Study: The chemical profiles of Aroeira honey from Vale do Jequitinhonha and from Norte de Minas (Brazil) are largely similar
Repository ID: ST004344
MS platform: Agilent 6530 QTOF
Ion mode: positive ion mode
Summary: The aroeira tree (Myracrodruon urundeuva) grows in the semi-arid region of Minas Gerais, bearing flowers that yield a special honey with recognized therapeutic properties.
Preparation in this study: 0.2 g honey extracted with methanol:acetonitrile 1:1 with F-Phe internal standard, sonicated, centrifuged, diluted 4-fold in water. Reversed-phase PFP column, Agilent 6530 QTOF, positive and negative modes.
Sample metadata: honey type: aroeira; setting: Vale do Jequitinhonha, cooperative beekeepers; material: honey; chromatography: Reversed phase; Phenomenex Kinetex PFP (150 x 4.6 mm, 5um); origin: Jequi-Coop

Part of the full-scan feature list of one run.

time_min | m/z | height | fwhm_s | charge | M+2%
6.93 | 158.060 | 4.9e3 | 13 | - | -
6.96 | 389.179 | 1.2e4 | 4 | 1 | -
7.05 | 217.105 | 4.5e3 | 30 | - | -
7.07 | 335.125 | 1.1e4 | 4 | 1 | -
7.08 | 136.931 | 6.2e3 | 133 | - | -
7.09 | 446.203 | 4.9e3 | 13 | 1 | -
7.10 | 178.086 | 1.5e4 | 5 | 1 | -
7.10 | 289.155 | 6.4e3 | 4 | 1 | -
7.11 | 132.081 | 7.8e3 | 5 | - | -
7.14 | 105.070 | 1.5e5 | 5 | 1 | -
7.14 | 103.054 | 1.0e4 | 4 | 1 | -
7.15 | 122.097 | 2.0e4 | 6 | 1 | -
7.16 | 331.129 | 8.0e3 | 4 | 1 | -
7.16 | 349.140 | 5.6e3 | 4 | - | -
7.17 | 276.123 | 5.3e3 | 4 | 1 | -
7.19 | 284.150 | 7.1e4 | 18 | 1 | -
7.22 | 266.139 | 1.6e5 | 18 | 1 | -
7.25 | 227.125 | 1.2e4 | 5 | 1 | -
7.26 | 186.149 | 4.6e3 | 25 | - | -
7.27 | 148.076 | 4.4e3 | 4 | - | -
7.31 | 160.076 | 6.0e3 | 4 | - | -
7.34 | 138.072 | 2.3e5 | 4 | 1 | -
7.34 | 125.040 | 2.6e4 | 5 | 1 | -
7.34 | 121.047 | 2.3e4 | 5 | 1 | -
7.34 | 170.081 | 1.9e4 | 4 | 1 | -
7.34 | 118.065 | 1.7e4 | 4 | 1 | -
7.34 | 124.076 | 4.5e3 | 4 | - | -
7.35 | 184.077 | 7.3e3 | 4 | 1 | -
7.41 | 118.920 | 4.5e3 | 131 | - | -
7.42 | 428.183 | 4.7e3 | 4 | 1 | -
7.44 | 121.064 | 5.2e3 | 4 | - | -
7.47 | 176.107 | 5.8e3 | 5 | 1 | -
7.55 | 220.134 | 1.2e4 | 4 | 1 | -
7.57 | 529.153 | 1.9e4 | 3 | 1 | 7
7.59 | 520.203 | 8.4e3 | 8 | 1 | 7
7.60 | 136.075 | 5.7e3 | 4 | - | -
7.61 | 131.930 | 4.4e3 | 133 | - | -
7.63 | 121.052 | 8.2e3 | 21 | - | -
7.68 | 381.144 | 4.4e3 | 87 | - | -
7.70 | 121.063 | 5.6e3 | 4 | - | -
7.70 | 165.102 | 5.6e3 | 4 | - | -
7.70 | 294.134 | 5.5e3 | 12 | 1 | -
7.71 | 358.150 | 7.1e4 | 11 | 1 | -
7.72 | 340.140 | 1.5e5 | 10 | 1 | 3
7.72 | 380.132 | 8.5e3 | 9 | - | -
7.72 | 322.129 | 6.6e3 | 11 | 1 | -
7.73 | 105.070 | 9.8e3 | 6 | - | -
7.73 | 238.144 | 8.8e3 | 5 | 1 | -
7.74 | 220.134 | 3.3e4 | 7 | 1 | -
7.77 | 261.131 | 1.7e4 | 12 | - | -
7.79 | 360.106 | 6.2e3 | 5 | 1 | -
7.84 | 227.126 | 6.4e3 | 5 | 1 | -
7.86 | 303.171 | 5.0e3 | 3 | 1 | -
7.87 | 118.065 | 6.6e3 | 4 | 1 | -
7.87 | 130.065 | 5.3e3 | 6 | - | -
7.89 | 319.129 | 5.0e3 | 18 | 1 | -
7.95 | 337.140 | 6.6e3 | 21 | - | -
7.95 | 327.134 | 5.6e3 | 4 | 1 | -
7.96 | 118.041 | 5.5e3 | 4 | - | -
7.96 | 119.071 | 5.2e3 | 5 | - | -
7.97 | 137.060 | 2.0e5 | 4 | 1 | 1
7.97 | 150.091 | 1.9e5 | 4 | 1 | -
7.97 | 179.070 | 1.2e5 | 4 | 1 | 2
7.97 | 133.065 | 6.0e4 | 4 | 1 | -
7.97 | 109.065 | 3.7e4 | 4 | 1 | -
7.97 | 135.079 | 3.1e4 | 4 | 1 | -
7.97 | 161.060 | 2.4e4 | 4 | 1 | -
7.97 | 121.063 | 1.3e4 | 3 | 1 | -
7.97 | 196.097 | 1.3e4 | 4 | 1 | -
7.97 | 105.070 | 1.1e4 | 4 | - | -
7.97 | 118.065 | 1.1e4 | 4 | - | -
7.97 | 349.140 | 5.1e3 | 7 | 1 | -
7.97 | 119.073 | 4.9e3 | 5 | - | -
7.97 | 103.055 | 4.4e3 | 4 | - | -
7.99 | 323.161 | 5.3e3 | 4 | - | -
7.99 | 367.149 | 5.2e3 | 7 | 1 | -
8.00 | 114.092 | 4.3e3 | 14 | - | -
8.01 | 227.176 | 1.3e4 | 5 | 1 | -
8.01 | 249.158 | 4.8e3 | 4 | - | -
8.04 | 529.154 | 1.2e4 | 4 | 1 | 8
8.05 | 272.093 | 4.6e3 | 4 | 1 | -
8.08 | 192.102 | 5.6e3 | 5 | - | -
8.12 | 367.100 | 5.9e3 | 7 | - | -
8.13 | 121.051 | 8.4e3 | 33 | 1 | -
8.15 | 529.202 | 4.8e3 | 12 | 1 | -
8.17 | 105.070 | 4.4e3 | 7 | - | -
8.20 | 245.100 | 5.7e3 | 12 | - | -
8.25 | 389.178 | 9.0e3 | 4 | 1 | -
8.26 | 367.150 | 8.8e4 | 7 | 1 | 4
8.27 | 349.140 | 9.1e4 | 7 | 1 | 3
8.27 | 229.097 | 1.1e4 | 6 | 1 | -
8.28 | 165.066 | 1.0e4 | 4 | 1 | 7
8.28 | 389.132 | 9.5e3 | 6 | 1 | -
8.28 | 188.071 | 6.9e3 | 7 | 1 | -
8.28 | 146.060 | 4.6e3 | 4 | 1 | -
8.29 | 299.103 | 1.7e4 | 4 | 1 | -
8.30 | 144.081 | 7.3e3 | 13 | 1 | -
8.32 | 323.160 | 2.6e4 | 12 | 1 | -
8.34 | 232.134 | 5.1e3 | 18 | - | -
8.36 | 265.109 | 1.4e4 | 4 | 1 | -
8.38 | 345.145 | 6.9e3 | 4 | 1 | -
8.43 | 305.155 | 3.0e4 | 6 | 1 | 3
8.44 | 227.125 | 1.1e4 | 4 | 1 | -
8.47 | 190.123 | 6.4e3 | 4 | - | -
8.48 | 371.168 | 8.2e3 | 4 | 1 | -
8.49 | 317.113 | 6.3e3 | 7 | 1 | -
8.50 | 319.131 | 1.4e4 | 4 | 1 | -
8.52 | 299.102 | 1.1e4 | 4 | 1 | -
8.59 | 144.081 | 1.4e5 | 5 | 1 | -
8.60 | 188.071 | 4.6e5 | 4 | 1 | 1
8.60 | 146.060 | 1.2e5 | 4 | 1 | -
8.60 | 132.081 | 4.2e4 | 5 | 1 | -
8.60 | 118.065 | 3.7e4 | 4 | 1 | -
8.60 | 143.073 | 2.2e4 | 4 | - | -
8.60 | 142.065 | 1.2e4 | 4 | - | -
8.60 | 345.145 | 1.1e4 | 4 | 1 | -
8.60 | 205.097 | 1.0e4 | 4 | 1 | -
8.60 | 190.122 | 7.1e3 | 4 | - | -
8.60 | 117.061 | 7.0e3 | 4 | - | -
8.60 | 249.061 | 5.0e3 | 5 | - | -
8.60 | 159.092 | 4.5e4 | 4 | 1 | -
8.60 | 170.060 | 2.4e4 | 4 | 1 | -
8.60 | 130.065 | 1.6e4 | 4 | 1 | -
8.60 | 117.059 | 8.7e3 | 6 | - | -
8.60 | 160.076 | 6.7e3 | 4 | - | -
8.60 | 289.119 | 5.8e3 | 4 | 1 | -
8.60 | 115.054 | 5.5e3 | 4 | - | -
8.60 | 243.045 | 4.8e3 | 5 | - | -
8.63 | 120.081 | 6.2e3 | 5 | 1 | -
8.65 | 227.126 | 6.7e3 | 4 | 1 | -
8.66 | 317.114 | 7.1e3 | 5 | 1 | -
8.66 | 353.121 | 5.2e3 | 5 | - | -
8.66 | 324.135 | 1.1e4 | 4 | 1 | -
8.67 | 331.129 | 1.6e4 | 5 | 1 | -
8.67 | 384.155 | 1.4e4 | 4 | 1 | -
8.71 | 275.147 | 5.5e3 | 7 | 1 | -
8.74 | 259.108 | 7.5e3 | 4 | 1 | -
8.75 | 289.119 | 8.4e4 | 4 | 1 | 3
8.78 | 293.100 | 1.8e4 | 4 | 1 | -
8.78 | 266.129 | 4.5e3 | 4 | - | -
8.82 | 371.168 | 1.9e4 | 6 | 1 | -
8.83 | 227.126 | 3.3e4 | 4 | 1 | -
8.87 | 249.007 | 1.6e4 | 6 | 1 | -
8.87 | 221.012 | 8.7e3 | 6 | - | -
8.87 | 136.076 | 5.4e3 | 5 | - | -
8.87 | 121.064 | 4.8e3 | 6 | - | -
8.87 | 137.060 | 7.5e4 | 5 | 1 | 1
8.87 | 109.065 | 4.6e4 | 5 | 1 | -
8.87 | 165.055 | 4.3e4 | 5 | 1 | -
8.87 | 585.128 | 1.2e4 | 3 | 1 | 10
8.87 | 385.060 | 1.2e4 | 4 | 1 | -
8.87 | 227.029 | 9.4e3 | 6 | 1 | -
8.87 | 102.005 | 8.0e3 | 5 | - | -
8.87 | 144.996 | 6.6e3 | 6 | - | -
8.87 | 188.986 | 6.0e3 | 7 | 1 | -
8.87 | 170.031 | 5.2e3 | 4 | 2 | -
8.88 | 187.037 | 9.6e3 | 5 | 1 | 13
8.88 | 233.030 | 6.9e3 | 6 | 1 | 22
8.88 | 413.267 | 6.5e3 | 9 | 1 | -
8.88 | 184.028 | 6.5e3 | 4 | 2 | -
8.89 | 499.143 | 5.4e3 | 4 | 1 | -
8.91 | 303.134 | 4.5e4 | 4 | 1 | -
8.91 | 289.126 | 1.8e4 | 5 | 1 | -
8.91 | 285.123 | 6.5e3 | 4 | 1 | -
8.92 | 144.081 | 9.9e4 | 4 | 1 | -
8.92 | 132.081 | 3.3e4 | 4 | 1 | -
8.93 | 130.065 | 4.8e3 | 4 | - | -
8.97 | 349.183 | 2.2e4 | 4 | 1 | 5
8.98 | 146.060 | 6.2e5 | 5 | 1 | 1
9.00 | 211.131 | 2.3e4 | 4 | 1 | -
9.01 | 121.062 | 6.2e3 | 7 | - | -
9.03 | 227.126 | 7.8e3 | 5 | 1 | -
9.04 | 333.145 | 7.4e3 | 4 | 1 | -
9.05 | 130.159 | 4.9e4 | 13 | 1 | -
9.05 | 209.115 | 4.8e3 | 5 | - | -
9.10 | 303.135 | 4.4e4 | 4 | 1 | -
9.10 | 285.123 | 6.1e3 | 4 | 1 | -
9.14 | 121.051 | 7.6e3 | 8 | - | -
9.18 | 244.097 | 1.3e4 | 4 | - | -
9.18 | 302.143 | 7.1e3 | 27 | - | -
9.18 | 227.125 | 5.6e3 | 4 | - | -
9.19 | 257.124 | 8.2e3 | 4 | - | -
9.19 | 195.157 | 6.9e3 | 5 | - | -
9.20 | 451.214 | 4.6e4 | 3 | 1 | 34
9.20 | 435.236 | 1.8e4 | 4 | 1 | 53
9.20 | 461.242 | 1.7e4 | 3 | 1 | 6
9.20 | 135.117 | 1.3e4 | 4 | - | -
9.20 | 153.127 | 9.9e3 | 5 | 1 | -
9.20 | 107.084 | 6.7e3 | 5 | - | -
9.20 | 190.111 | 5.2e3 | 3 | 2 | -
9.20 | 211.131 | 1.1e5 | 5 | 1 | 2
9.20 | 273.102 | 2.4e4 | 4 | 1 | 4
9.20 | 263.073 | 7.9e3 | 5 | 1 | 31
9.20 | 209.085 | 6.8e3 | 4 | - | -
9.20 | 513.213 | 4.9e3 | 3 | 1 | -
9.20 | 445.265 | 4.6e3 | 4 | 1 | 23
9.24 | 229.096 | 6.1e3 | 4 | - | -
9.25 | 225.110 | 3.0e4 | 4 | 1 | -
9.28 | 144.066 | 5.1e3 | 4 | 1 | -
9.29 | 287.103 | 6.7e3 | 4 | 1 | -
9.30 | 209.115 | 1.6e4 | 5 | 1 | -
9.36 | 144.081 | 1.6e4 | 5 | 1 | -
9.38 | 135.044 | 5.3e4 | 5 | 1 | -
9.38 | 225.014 | 8.4e3 | 5 | 1 | -
9.38 | 218.997 | 6.3e3 | 4 | - | -
9.38 | 194.974 | 5.2e3 | 5 | 1 | -
9.39 | 409.184 | 1.7e4 | 3 | 1 | -
9.41 | 393.210 | 1.7e4 | 4 | 1 | -
9.41 | 273.124 | 5.7e3 | 6 | 1 | -
9.43 | 215.126 | 5.1e3 | 18 | - | -
9.45 | 323.110 | 2.2e4 | 4 | 1 | 6
9.45 | 121.061 | 1.1e4 | 5 | - | -
9.47 | 333.152 | 1.9e4 | 5 | - | -
9.47 | 273.095 | 9.1e3 | 6 | - | -
9.48 | 287.140 | 1.5e4 | 4 | 1 | -
9.48 | 185.108 | 4.7e3 | 5 | - | -
9.50 | 409.184 | 1.2e4 | 4 | 1 | -
9.51 | 272.092 | 1.3e4 | 4 | - | -
9.54 | 274.118 | 4.3e3 | 3 | - | -
9.57 | 135.044 | 1.4e4 | 5 | 1 | -
9.57 | 121.059 | 7.9e3 | 5 | - | -
9.57 | 473.192 | 5.2e3 | 8 | 1 | -
9.57 | 323.110 | 1.0e4 | 4 | 1 | -
9.57 | 152.070 | 5.8e3 | 4 | 1 | -
9.57 | 109.066 | 5.7e3 | 5 | - | -
9.59 | 144.044 | 2.4e4 | 5 | 1 | -
9.59 | 190.050 | 1.5e4 | 4 | 1 | -
9.61 | 457.197 | 1.0e4 | 12 | 1 | -
9.63 | 144.081 | 4.7e4 | 4 | 1 | -
9.63 | 146.060 | 7.0e3 | 4 | 1 | -
9.66 | 144.175 | 2.5e4 | 10 | 1 | -
9.67 | 283.108 | 1.9e4 | 39 | 1 | -
9.67 | 121.063 | 1.2e4 | 4 | 1 | -
9.69 | 171.091 | 9.2e3 | 5 | 1 | -
9.70 | 199.087 | 7.0e3 | 4 | 1 | -
9.71 | 309.124 | 5.0e4 | 4 | 1 | 4
9.72 | 169.076 | 8.3e4 | 4 | 1 | -
9.76 | 121.051 | 6.1e3 | 5 | - | -
9.77 | 513.159 | 4.9e3 | 4 | 1 | 10
9.80 | 437.236 | 1.6e4 | 4 | 1 | 7
9.80 | 371.168 | 1.1e4 | 4 | 1 | -
9.81 | 351.105 | 1.5e4 | 12 | - | -
9.82 | 121.057 | 7.1e3 | 4 | - | -
9.83 | 243.114 | 5.1e3 | 4 | - | -
9.84 | 384.156 | 2.0e4 | 4 | 1 | 6
9.84 | 324.134 | 6.9e3 | 4 | - | -
9.84 | 499.143 | 1.1e4 | 4 | 1 | -
9.88 | 457.197 | 1.2e4 | 4 | 1 | 7
9.88 | 130.065 | 4.7e3 | 6 | - | -
9.89 | 339.134 | 3.5e4 | 4 | 1 | 4
9.90 | 121.063 | 4.3e3 | 4 | - | -
9.92 | 377.179 | 1.5e4 | 4 | 1 | -
9.93 | 174.055 | 8.4e3 | 4 | - | -
9.94 | 249.110 | 1.2e4 | 5 | 1 | -
9.94 | 209.117 | 6.4e3 | 6 | - | -
9.97 | 360.107 | 4.3e3 | 5 | 1 | -
10.00 | 295.144 | 3.4e4 | 4 | 1 | -
10.00 | 109.101 | 4.7e3 | 6 | 1 | -
10.01 | 324.125 | 5.3e3 | 4 | - | -
10.01 | 307.145 | 8.7e3 | 5 | - | -
10.01 | 309.123 | 6.7e3 | 4 | 1 | -
10.03 | 317.121 | 1.6e4 | 4 | 1 | -
10.08 | 170.057 | 1.9e4 | 4 | 1 | -
10.08 | 397.140 | 7.3e3 | 4 | 1 | -
10.09 | 271.088 | 6.2e3 | 3 | 1 | -
10.10 | 271.086 | 6.9e3 | 5 | 1 | -
10.11 | 355.173 | 1.4e4 | 4 | 1 | -
10.11 | 121.063 | 1.0e4 | 9 | - | -
10.11 | 175.086 | 7.9e3 | 4 | - | -
10.11 | 339.135 | 6.7e5 | 4 | 1 | 3
10.11 | 361.116 | 2.1e4 | 4 | 1 | -
10.11 | 351.105 | 1.8e4 | 7 | 1 | -
10.11 | 293.128 | 8.7e3 | 5 | 1 | -
10.11 | 194.082 | 5.7e3 | 4 | - | -
10.14 | 120.081 | 1.3e4 | 5 | 1 | -
10.15 | 481.262 | 1.2e4 | 4 | 1 | -
10.19 | 309.161 | 8.9e3 | 4 | 1 | -
10.19 | 455.182 | 4.9e3 | 5 | 1 | -
10.21 | 371.168 | 1.2e4 | 5 | 1 | -
10.23 | 121.051 | 7.6e3 | 9 | 1 | -
10.24 | 106.065 | 5.8e3 | 260 | - | -
10.26 | 269.129 | 4.4e3 | 4 | 1 | -
10.28 | 337.090 | 1.0e4 | 6 | 1 | -
10.28 | 324.124 | 5.5e3 | 5 | 1 | -
10.28 | 172.040 | 1.0e4 | 5 | 1 | -
10.28 | 135.044 | 4.4e3 | 11 | - | -
10.29 | 207.138 | 1.1e4 | 4 | 1 | -
10.30 | 247.131 | 1.0e4 | 4 | 1 | -
10.30 | 123.081 | 6.5e3 | 5 | 1 | -
10.30 | 149.096 | 5.1e3 | 5 | - | -
10.31 | 421.205 | 9.6e3 | 5 | 1 | 9
10.33 | 226.098 | 1.7e4 | 4 | 1 | -
10.33 | 356.110 | 9.6e3 | 4 | 1 | -
10.33 | 288.123 | 7.1e3 | 4 | 1 | -
10.34 | 121.064 | 2.1e4 | 4 | 1 | -
10.38 | 213.102 | 6.0e3 | 4 | - | -
10.38 | 195.091 | 4.4e3 | 4 | 1 | -
10.40 | 121.051 | 6.6e3 | 12 | 1 | -
10.42 | 207.138 | 8.3e3 | 5 | - | -
10.42 | 149.096 | 4.8e3 | 4 | - | -
10.44 | 525.289 | 1.1e4 | 4 | 1 | -
10.45 | 355.173 | 6.3e3 | 9 | - | -
10.46 | 213.043 | 8.6e3 | 7 | - | -
10.46 | 183.092 | 5.7e3 | 8 | - | -
10.47 | 247.131 | 5.7e3 | 8 | - | -
10.49 | 361.147 | 1.3e4 | 4 | 1 | 6
10.49 | 116.107 | 9.0e4 | 10 | - | -
10.52 | 117.110 | 7.0e3 | 11 | - | -
10.53 | 209.115 | 4.7e3 | 9 | - | -
10.59 | 239.089 | 8.2e3 | 6 | 1 | -
10.63 | 339.135 | 4.7e3 | 4 | - | -
10.65 | 121.064 | 5.2e4 | 5 | 1 | -
10.65 | 149.059 | 1.3e4 | 4 | 1 | -
10.65 | 465.231 | 7.7e3 | 4 | 1 | -
10.65 | 205.017 | 6.7e3 | 4 | 1 | -
10.65 | 251.126 | 6.2e3 | 5 | 1 | -
10.65 | 251.022 | 6.0e3 | 4 | - | -
10.71 | 455.182 | 5.6e3 | 5 | 1 | -
10.71 | 135.044 | 1.3e4 | 4 | 1 | -
10.72 | 241.044 | 7.8e3 | 4 | - | -
10.72 | 569.315 | 7.6e3 | 4 | 1 | 12
10.73 | 189.022 | 1.1e4 | 5 | 1 | -
10.73 | 235.027 | 9.2e3 | 4 | - | -
10.73 | 133.064 | 4.7e3 | 5 | - | -
10.74 | 137.059 | 6.2e3 | 4 | 1 | -
10.74 | 207.033 | 5.4e3 | 4 | - | -
10.74 | 431.102 | 4.4e3 | 3 | 1 | -
10.76 | 317.157 | 7.2e3 | 8 | 1 | -
10.76 | 283.108 | 9.6e3 | 4 | 1 | -
10.78 | 130.065 | 1.3e4 | 4 | 1 | -
10.85 | 223.133 | 1.1e4 | 4 | 1 | -
10.86 | 405.174 | 9.3e3 | 4 | 1 | -
10.87 | 243.120 | 7.0e3 | 13 | 1 | 37
10.88 | 121.054 | 6.1e3 | 4 | - | -
10.91 | 455.181 | 1.5e4 | 5 | 1 | 9
10.92 | 121.051 | 7.2e3 | 34 | 1 | -
10.93 | 509.257 | 6.0e3 | 4 | 1 | -
10.96 | 385.147 | 6.2e3 | 9 | 1 | -
10.96 | 193.049 | 5.8e3 | 5 | - | -
10.96 | 613.341 | 4.5e3 | 4 | 1 | -
10.98 | 303.120 | 6.2e4 | 4 | 1 | -
10.98 | 123.080 | 1.5e4 | 4 | 1 | -
10.98 | 165.090 | 1.0e4 | 4 | 1 | -
10.98 | 319.086 | 5.3e3 | 4 | 1 | -
10.99 | 263.127 | 5.4e3 | 5 | - | -
11.09 | 397.141 | 4.7e3 | 4 | 1 | -
11.09 | 347.120 | 7.1e3 | 7 | 1 | -
11.12 | 385.147 | 6.0e3 | 7 | 1 | -
11.14 | 185.114 | 1.2e4 | 7 | 1 | 6
11.16 | 273.168 | 1.1e4 | 9 | 1 | -
11.17 | 369.132 | 9.9e3 | 4 | 1 | -
11.18 | 353.157 | 4.1e4 | 6 | 1 | 5
11.18 | 683.325 | 1.2e4 | 4 | 1 | 11
11.18 | 293.129 | 1.1e4 | 5 | 1 | -
11.18 | 449.199 | 6.4e3 | 4 | 1 | -
11.19 | 553.285 | 4.3e3 | 5 | 1 | -
11.21 | 501.187 | 1.3e4 | 5 | 1 | 8
11.22 | 160.990 | 4.5e3 | 6 | - | -
11.35 | 355.173 | 5.5e4 | 5 | 1 | 3
11.37 | 455.181 | 1.4e4 | 4 | 1 | 7
11.39 | 301.140 | 4.1e4 | 52 | - | -
11.41 | 264.055 | 4.4e3 | 5 | - | -
11.41 | 121.064 | 1.4e5 | 4 | 1 | -
11.41 | 371.080 | 6.2e4 | 4 | 1 | 4
11.41 | 205.016 | 5.9e4 | 5 | 1 | 2
11.41 | 355.102 | 2.2e4 | 4 | 1 | 22
11.41 | 251.022 | 1.6e4 | 5 | 1 | -
11.41 | 230.065 | 1.2e4 | 5 | - | -
11.41 | 393.062 | 8.8e3 | 4 | 1 | -
11.41 | 211.034 | 6.7e3 | 5 | - | -
11.41 | 235.045 | 5.9e3 | 5 | - | -
11.41 | 246.043 | 5.8e3 | 4 | - | -
11.41 | 262.015 | 4.7e3 | 5 | 1 | -
11.41 | 302.994 | 4.7e3 | 4 | - | -
11.41 | 349.099 | 4.3e3 | 55 | - | -
11.42 | 375.147 | 7.1e3 | 4 | 1 | -
11.42 | 537.144 | 5.5e3 | 4 | 1 | -
11.43 | 193.119 | 6.4e3 | 4 | - | -
11.44 | 493.225 | 6.0e3 | 4 | 1 | -
11.44 | 130.065 | 4.8e3 | 5 | - | -
11.45 | 265.096 | 1.8e4 | 5 | 1 | -
11.47 | 371.164 | 7.9e3 | 8 | 1 | -
11.48 | 218.210 | 5.2e3 | 5 | - | -
11.49 | 118.064 | 1.7e5 | 4 | 1 | -
11.49 | 146.059 | 7.6e4 | 4 | 1 | -
11.49 | 117.056 | 1.3e4 | 5 | - | -
11.50 | 281.174 | 1.6e4 | 5 | 1 | -
11.53 | 283.144 | 5.2e3 | 4 | 1 | -
11.56 | 268.131 | 4.6e3 | 4 | - | -
11.57 | 314.138 | 1.3e4 | 4 | - | -
11.57 | 107.073 | 8.3e3 | 115 | - | -
11.57 | 225.020 | 6.3e3 | 5 | 1 | 15
11.57 | 249.040 | 4.7e3 | 5 | - | -
11.58 | 227.058 | 4.6e4 | 5 | 1 | -
11.58 | 415.163 | 4.5e4 | 4 | 1 | 7
11.58 | 399.185 | 2.7e4 | 4 | 1 | 19
11.58 | 233.075 | 2.4e4 | 3 | 1 | -
11.58 | 211.090 | 2.0e4 | 5 | - | -
11.58 | 125.095 | 1.5e4 | 5 | 1 | -
11.58 | 139.005 | 1.1e4 | 5 | 1 | -
